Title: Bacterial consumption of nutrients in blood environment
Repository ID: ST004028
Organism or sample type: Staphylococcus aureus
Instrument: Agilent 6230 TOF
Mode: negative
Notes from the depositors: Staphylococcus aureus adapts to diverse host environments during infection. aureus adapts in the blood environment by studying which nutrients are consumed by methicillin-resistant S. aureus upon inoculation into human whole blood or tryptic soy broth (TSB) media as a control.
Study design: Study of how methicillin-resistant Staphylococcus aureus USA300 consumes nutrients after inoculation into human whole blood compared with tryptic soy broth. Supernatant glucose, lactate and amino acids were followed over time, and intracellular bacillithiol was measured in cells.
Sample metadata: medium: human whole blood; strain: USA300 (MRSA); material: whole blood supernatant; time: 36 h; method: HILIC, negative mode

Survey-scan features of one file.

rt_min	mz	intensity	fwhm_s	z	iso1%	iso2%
0.39	212.926	1.2e5	27	-	-	-
0.69	271.983	7.7e4	3	-	-	-
0.71	362.966	1.7e5	10	1	20	25
0.71	647.339	1.2e5	13	1	44	18
0.71	217.013	8.5e4	4	-	-	-
0.71	307.049	6.2e4	11	1	19	-
0.71	215.003	5.3e4	7	-	-	-
0.71	887.491	5.2e4	13	1	59	32
0.71	344.977	4.7e4	11	1	25	-
0.72	504.172	6.8e5	10	1	27	23
0.72	203.000	6.4e5	8	1	10	-
0.72	245.046	2.3e5	6	1	14	-
0.72	397.002	1.9e5	8	1	19	15
0.72	490.156	1.5e5	10	1	28	21
0.72	199.005	1.4e5	8	1	11	-
0.72	204.984	1.3e5	8	-	-	-
0.72	244.906	1.3e5	7	1	10	97
0.72	220.941	9.9e4	6	-	-	-
0.72	520.167	9.8e4	7	1	39	30
0.72	213.015	6.9e4	7	-	-	-
0.72	222.939	6.4e4	6	-	-	-
0.72	448.108	6.1e4	7	1	29	28
0.72	248.901	4.3e4	6	-	-	-
0.74	187.005	1.7e7	8	1	10	7
0.74	172.990	1.4e6	8	1	8	5
0.74	1108.009	4.8e5	11	1	30	13
0.74	212.000	3.7e5	7	-	-	-
0.74	392.046	1.8e5	7	1	18	13
0.74	369.171	8.7e4	9	1	21	-
0.74	400.016	6.8e4	6	1	23	-
0.74	367.157	6.6e4	8	1	26	-
0.74	498.099	6.3e4	7	1	31	23
0.74	273.006	5.3e4	9	1	16	-
0.74	421.999	5.2e4	8	1	37	-
0.74	455.246	4.9e4	8	1	32	15
0.74	360.993	4.5e4	4	-	-	-
0.74	427.213	4.3e4	8	1	25	-
0.74	529.166	4.2e4	9	1	37	19
0.76	375.020	2.2e5	6	1	18	13
0.76	230.012	1.3e5	13	-	-	-
0.76	512.267	1.2e5	11	1	28	12
0.76	510.252	6.3e4	12	1	35	-
0.76	266.963	5.7e4	6	-	-	-
0.76	346.972	5.5e4	10	1	20	-
0.77	294.686	1.0e5	9	-	-	-
0.77	296.685	9.4e4	9	-	-	-
0.77	375.603	6.0e4	6	-	-	-
0.77	292.689	4.0e4	9	-	-	-
0.81	331.653	7.9e4	11	-	-	-
0.81	329.655	6.8e4	10	-	-	-
0.82	250.737	1.4e5	15	-	-	-
0.82	252.734	9.9e4	15	-	-	-
0.82	248.739	6.6e4	15	-	-	-
0.82	528.262	4.1e4	11	1	38	16
0.84	396.083	2.0e5	8	1	22	106
0.86	485.281	1.5e5	7	1	31	6
0.86	285.706	1.3e5	13	-	-	-
0.86	222.763	4.6e4	18	-	-	-
0.87	178.898	3.1e5	9	1	5	9
0.87	176.901	2.9e5	9	-	-	-
0.87	260.054	1.1e5	9	-	-	-
0.87	287.703	1.1e5	13	-	-	-
0.87	283.708	5.6e4	13	-	-	-
0.87	289.701	4.2e4	12	-	-	-
0.89	289.993	1.5e5	7	1	13	49
0.89	999.920	1.2e5	9	1	20	95
0.89	257.937	8.4e4	15	-	-	-
0.89	541.251	8.3e4	7	1	35	-
0.89	287.995	7.9e4	7	-	-	-
0.89	539.252	7.5e4	7	1	39	-
0.91	241.756	2.0e5	14	-	-	-
0.91	243.753	1.3e5	12	-	-	-
0.91	982.990	1.2e5	9	1	21	-
0.91	239.759	1.0e5	15	-	-	-
0.92	132.951	5.6e5	8	1	6	51
0.92	161.984	2.0e5	10	-	-	-
0.94	206.787	1.8e5	15	-	-	-
0.94	160.840	1.4e5	12	-	-	-
0.94	162.837	1.3e5	12	-	-	-
0.94	204.790	1.2e5	15	-	-	-
0.94	671.387	8.9e4	5	1	41	-
0.94	208.784	8.3e4	15	-	-	-
0.94	194.933	4.8e4	8	-	-	-
0.96	675.412	3.3e5	6	1	39	64
0.96	619.352	2.3e5	5	1	38	-
0.96	673.400	2.1e5	6	1	40	-
0.96	527.267	1.8e5	4	1	37	-
0.96	621.359	1.7e5	5	1	34	-
0.96	547.294	1.6e5	5	1	33	-
0.96	545.280	1.6e5	5	1	33	-
0.96	529.276	1.4e5	5	1	31	-
0.96	617.341	1.1e5	6	1	39	-
0.96	525.256	1.1e5	5	1	30	-
0.96	256.876	1.0e5	14	-	-	-
0.96	655.389	1.0e5	6	1	39	-
0.96	543.272	1.0e5	5	-	-	-
0.96	503.341	1.0e5	6	-	-	-
0.96	573.308	1.0e5	3	1	32	-
0.96	601.340	9.2e4	3	1	37	-
0.96	549.300	9.0e4	5	1	38	-
0.96	631.448	8.9e4	4	1	40	-
0.96	575.320	8.8e4	4	-	-	-
0.96	238.885	8.7e4	12	-	-	-
0.96	529.353	8.4e4	4	1	34	-
0.96	657.399	8.2e4	7	1	43	-
0.96	571.301	8.0e4	3	-	-	-
0.96	531.286	8.0e4	4	1	32	-
0.96	505.323	7.3e4	5	-	-	-
0.96	236.887	7.2e4	7	-	-	-
0.96	531.373	7.2e4	7	-	-	-
0.96	629.429	6.7e4	4	-	-	-
0.96	649.395	6.5e4	6	1	36	-
0.96	603.348	6.1e4	5	-	-	-
0.96	423.329	5.7e4	5	-	-	-
0.96	541.261	5.3e4	5	-	-	-
0.96	589.311	5.2e4	6	-	-	-
0.96	192.938	5.0e4	7	-	-	-
0.96	659.412	4.7e4	6	1	38	-
0.96	555.293	4.5e4	6	-	-	-
0.96	583.323	4.1e4	4	-	-	-
0.97	78.918	1.7e6	6	-	-	-
0.97	80.916	1.6e6	6	-	-	-
0.97	595.492	7.4e5	5	1	40	13
0.97	593.476	6.3e5	5	1	39	-
0.97	126.921	5.0e5	6	-	-	-
0.97	124.923	5.0e5	6	-	-	-
0.97	539.429	4.6e5	5	1	34	-
0.97	254.980	3.8e5	6	1	9	7
0.97	537.413	3.5e5	5	1	35	-
0.97	465.356	2.5e5	4	1	30	-
0.97	591.458	2.5e5	5	1	40	-
0.97	447.344	2.3e5	4	1	30	-
0.97	463.342	2.2e5	4	1	29	-
0.97	445.330	1.9e5	4	1	32	-
0.97	467.369	1.9e5	4	1	31	-
0.97	567.459	1.6e5	7	1	38	-
0.97	511.395	1.5e5	3	-	-	-
0.97	270.046	1.5e5	7	1	15	15
0.97	577.474	1.4e5	5	1	36	-
0.97	254.879	1.4e5	6	-	-	-
0.97	491.366	1.3e5	4	-	-	-
0.97	449.356	1.3e5	3	1	30	-
0.97	493.383	1.2e5	6	-	-	-
0.97	391.281	1.0e5	4	-	-	-
0.97	489.348	9.9e4	3	-	-	-
0.97	439.341	9.7e4	4	-	-	-
0.97	461.335	9.6e4	6	-	-	-
0.97	549.445	9.1e4	5	1	35	-
0.97	437.328	9.0e4	5	-	-	-
0.97	303.231	8.9e4	4	-	-	-
0.97	565.440	8.0e4	5	-	-	-
0.97	576.463	7.6e4	7	-	-	-
0.97	589.445	7.2e4	5	1	40	-
0.97	429.183	7.1e4	7	-	-	-
0.97	252.883	6.9e4	5	-	-	-
0.97	563.292	6.9e4	6	1	31	-
0.97	569.470	6.6e4	3	-	-	-
0.97	547.427	5.8e4	6	-	-	-
0.97	565.299	5.6e4	5	-	-	-
0.97	545.412	5.2e4	6	-	-	-
0.97	563.427	5.1e4	4	-	-	-
0.97	427.256	5.0e4	5	-	-	-
0.97	433.327	4.9e4	6	-	-	-
0.97	561.286	4.5e4	5	-	-	-
0.97	471.207	4.5e4	4	-	-	-
0.97	459.323	4.1e4	6	-	-	-
0.97	473.210	4.0e4	4	-	-	-
0.99	173.007	1.2e7	7	1	7	2
0.99	302.011	2.4e6	6	1	18	7
0.99	277.143	1.8e6	4	1	19	-
0.99	355.203	1.5e6	5	1	24	39
0.99	319.227	1.1e6	4	-	-	-
0.99	129.018	8.7e5	8	1	6	-
0.99	399.153	8.1e5	4	1	24	99
0.99	311.168	6.3e5	7	1	20	8
0.99	325.183	5.2e5	7	1	21	-
0.99	85.029	4.3e5	7	1	6	-
0.99	379.199	2.6e5	5	1	23	-
0.99	297.152	2.4e5	7	1	19	-
0.99	381.210	2.1e5	4	-	-	-
0.99	339.202	2.0e5	7	1	23	-
0.99	254.069	2.0e5	5	-	-	-
0.99	299.257	1.8e5	4	-	-	-
0.99	271.226	1.6e5	4	-	-	-
0.99	425.161	1.6e5	5	-	-	-
0.99	383.231	1.5e5	6	-	-	-
0.99	343.227	1.2e5	4	-	-	-
0.99	300.037	1.2e5	5	-	-	-
0.99	111.007	1.2e5	8	-	-	-
0.99	427.177	1.2e5	5	-	-	-
0.99	423.155	1.1e5	4	-	-	-
0.99	135.969	5.9e4	14	-	-	-
0.99	382.219	5.9e4	4	-	-	-
0.99	403.166	5.4e4	7	-	-	-
0.99	138.970	5.4e4	8	-	-	-
0.99	384.242	4.6e4	5	-	-	-
0.99	224.023	4.5e4	4	-	-	-
1.01	335.233	3.1e5	5	1	20	46
1.01	307.202	1.4e5	5	-	-	-
1.01	285.125	7.4e4	8	-	-	-
